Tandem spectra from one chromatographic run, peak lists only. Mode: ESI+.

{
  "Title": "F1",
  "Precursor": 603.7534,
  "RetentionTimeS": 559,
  "data": [[87.049,22],[89.065,30],[99.084,21],[115.080,22],[117.095,95],[133.091,44],[157.127,45],[175.138,69],[186.127,30],[313.201,35],[319.174,29],[331.213,26],[371.244,33],[374.230,22],[377.215,31],[389.253,93],[390.257,24],[403.251,28],[429.282,22],[432.274,25],[435.258,31],[447.296,100],[448.300,41],[461.295,38],[490.317,25],[493.301,33],[505.334,70],[506.341,28],[551.341,30],[563.377,65],[564.384,22],[600.731,27],[601.065,26]]
}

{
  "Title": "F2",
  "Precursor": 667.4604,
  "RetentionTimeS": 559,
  "data": [[87.049,49],[89.065,33],[99.085,46],[115.080,38],[117.095,100],[133.090,56],[157.126,38],[175.136,68],[177.115,42],[233.178,40],[347.205,31],[377.217,25],[389.250,25],[405.248,24],[419.262,28],[447.294,33],[449.274,23],[463.287,25],[477.301,26],[521.329,24],[593.387,25],[595.368,23],[609.379,29],[623.398,28],[637.414,34],[651.433,35],[653.408,24],[664.105,47],[664.439,79],[664.773,46]]
}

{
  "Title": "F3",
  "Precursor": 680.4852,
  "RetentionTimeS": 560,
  "data": [[87.050,21],[89.064,32],[99.085,36],[115.080,38],[117.095,100],[133.090,72],[144.081,25],[157.125,42],[166.095,20],[175.136,79],[177.117,25],[233.177,36],[313.201,20],[331.212,23],[375.234,20],[389.252,39],[405.247,20],[433.273,23],[440.265,20],[447.295,57],[463.289,20],[477.303,22],[505.334,43],[549.349,24],[563.376,37],[579.373,27],[607.395,22],[611.365,24],[621.417,35],[639.396,22],[665.446,28],[677.407,31],[678.109,27],[678.445,36],[678.784,33]]
}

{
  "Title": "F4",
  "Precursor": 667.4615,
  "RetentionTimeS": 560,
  "data": [[87.049,46],[89.064,33],[99.085,35],[115.080,39],[117.096,100],[133.090,78],[157.126,48],[175.137,76],[177.117,42],[233.177,48],[389.251,26],[405.249,24],[419.262,33],[447.293,51],[477.306,26],[505.334,41],[507.316,24],[521.332,35],[535.347,24],[563.379,30],[593.386,26],[595.369,26],[609.383,26],[621.415,28],[623.404,24],[637.414,26],[651.434,33],[653.408,24],[664.102,26],[664.439,45],[664.773,29]]
}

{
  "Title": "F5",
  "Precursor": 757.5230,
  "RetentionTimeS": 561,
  "data": [[81.036,1],[87.049,2],[89.065,1],[99.085,4],[115.079,4],[117.095,11],[133.090,3],[144.081,2],[157.108,4],[157.126,4],[175.136,9],[177.116,2],[186.128,5],[215.150,2],[233.177,6],[244.170,1],[313.201,3],[331.211,3],[371.242,3],[389.252,9],[390.258,1],[429.285,1],[447.294,12],[448.297,2],[505.334,8],[506.339,3],[561.359,1],[563.378,9],[564.379,2],[621.418,7],[622.422,3],[679.461,5],[680.466,3],[737.503,5],[738.504,2],[757.521,100]]
}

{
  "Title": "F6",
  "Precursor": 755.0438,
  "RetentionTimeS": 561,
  "data": [[87.049,17],[99.085,27],[108.091,12],[115.080,31],[117.095,100],[133.090,17],[157.109,29],[157.126,40],[175.137,86],[177.118,17],[186.128,32],[233.177,45],[291.219,15],[313.201,16],[331.211,20],[371.244,11],[389.252,65],[429.283,11],[447.295,68],[448.297,17],[503.319,10],[505.334,62],[506.338,19],[563.376,62],[564.381,19],[621.419,50],[622.420,19],[679.460,40],[680.461,14],[698.130,12],[698.463,15],[737.504,34],[738.505,13],[751.489,12],[751.820,19],[752.158,14]]
}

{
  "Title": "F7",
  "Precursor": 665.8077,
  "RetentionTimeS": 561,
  "data": [[87.049,30],[89.064,32],[99.085,27],[115.080,27],[117.095,100],[133.090,47],[157.127,29],[175.137,66],[177.116,26],[233.179,40],[371.238,18],[389.251,36],[419.261,16],[447.290,34],[463.290,19],[477.305,27],[505.333,43],[507.316,18],[549.360,17],[551.341,19],[563.372,24],[579.372,17],[621.421,24],[663.438,23],[663.766,34],[664.104,48]]
}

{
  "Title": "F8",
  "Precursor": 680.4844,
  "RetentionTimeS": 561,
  "data": [[87.050,25],[89.065,23],[99.085,30],[115.079,34],[117.095,69],[133.090,35],[157.126,31],[175.136,61],[177.116,25],[233.178,31],[331.211,18],[371.240,20],[375.226,20],[389.252,45],[393.209,21],[404.238,20],[433.268,34],[437.238,23],[447.291,68],[462.284,25],[491.306,29],[505.334,72],[520.325,22],[549.349,21],[553.322,21],[563.377,51],[578.365,19],[607.393,23],[611.363,32],[621.419,43],[665.441,21],[669.405,41],[677.410,28],[678.107,96],[678.446,84],[678.779,100]]
}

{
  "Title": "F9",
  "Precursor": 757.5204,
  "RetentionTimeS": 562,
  "data": [[87.049,2],[99.085,2],[115.079,2],[117.095,9],[133.090,2],[157.108,4],[157.125,4],[175.136,9],[177.118,2],[186.128,5],[215.149,2],[233.178,4],[244.169,1],[255.159,1],[313.201,2],[331.211,3],[371.241,2],[389.253,9],[390.257,2],[429.287,1],[447.295,11],[448.297,2],[503.319,1],[505.336,9],[506.338,3],[561.359,1],[563.377,9],[564.381,3],[619.402,1],[621.419,7],[622.421,2],[679.462,6],[680.467,3],[737.503,5],[738.504,2],[757.520,100]]
}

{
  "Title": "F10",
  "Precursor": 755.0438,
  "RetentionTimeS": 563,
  "data": [[87.049,18],[99.085,34],[108.091,23],[115.079,28],[117.095,100],[133.090,22],[137.111,15],[157.108,32],[157.126,41],[175.136,87],[177.118,16],[186.127,37],[215.148,16],[233.178,55],[291.220,19],[313.201,22],[331.212,31],[371.242,14],[389.253,72],[390.257,17],[445.281,12],[447.295,91],[448.297,23],[503.320,15],[505.335,74],[506.340,30],[561.361,14],[563.378,68],[564.380,25],[621.420,62],[622.421,21],[679.461,56],[680.463,18],[737.503,44],[738.508,15],[751.823,13]]
}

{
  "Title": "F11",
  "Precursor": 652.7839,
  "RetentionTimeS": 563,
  "data": [[87.049,34],[89.065,36],[99.084,34],[108.090,20],[115.080,36],[117.096,100],[133.090,53],[157.126,33],[175.137,68],[177.115,30],[233.178,41],[313.200,22],[349.186,21],[361.219,20],[389.253,38],[405.247,28],[419.265,19],[447.292,54],[449.276,23],[463.289,19],[477.305,25],[491.319,20],[505.335,48],[563.375,33],[621.420,32],[637.418,24],[639.396,21],[649.429,43],[649.765,29],[650.095,25]]
}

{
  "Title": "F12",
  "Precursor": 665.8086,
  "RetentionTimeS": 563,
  "data": [[87.049,26],[89.065,18],[99.085,31],[115.080,26],[117.095,95],[133.091,46],[157.109,19],[157.127,33],[175.137,66],[177.117,25],[233.178,31],[313.201,24],[331.212,27],[371.240,26],[389.252,74],[393.210,45],[411.247,22],[440.271,27],[447.294,79],[451.253,18],[469.290,34],[498.311,21],[505.335,73],[506.339,22],[527.332,21],[563.377,63],[564.384,22],[567.338,27],[621.419,51],[625.376,32],[663.434,79],[663.768,100],[664.102,82]]
}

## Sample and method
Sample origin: Mus musculus
MS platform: impact
Preparation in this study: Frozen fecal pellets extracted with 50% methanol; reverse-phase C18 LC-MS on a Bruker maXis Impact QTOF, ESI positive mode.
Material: feces
Health: healthy
Extract: 50% methanol
Method: LC-MS C18 positive ESI, maXis Impact
Latitude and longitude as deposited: 32.84 N, 117.26 W
Treatment: uninfected control
Time: day 14 post-infection
Infection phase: post
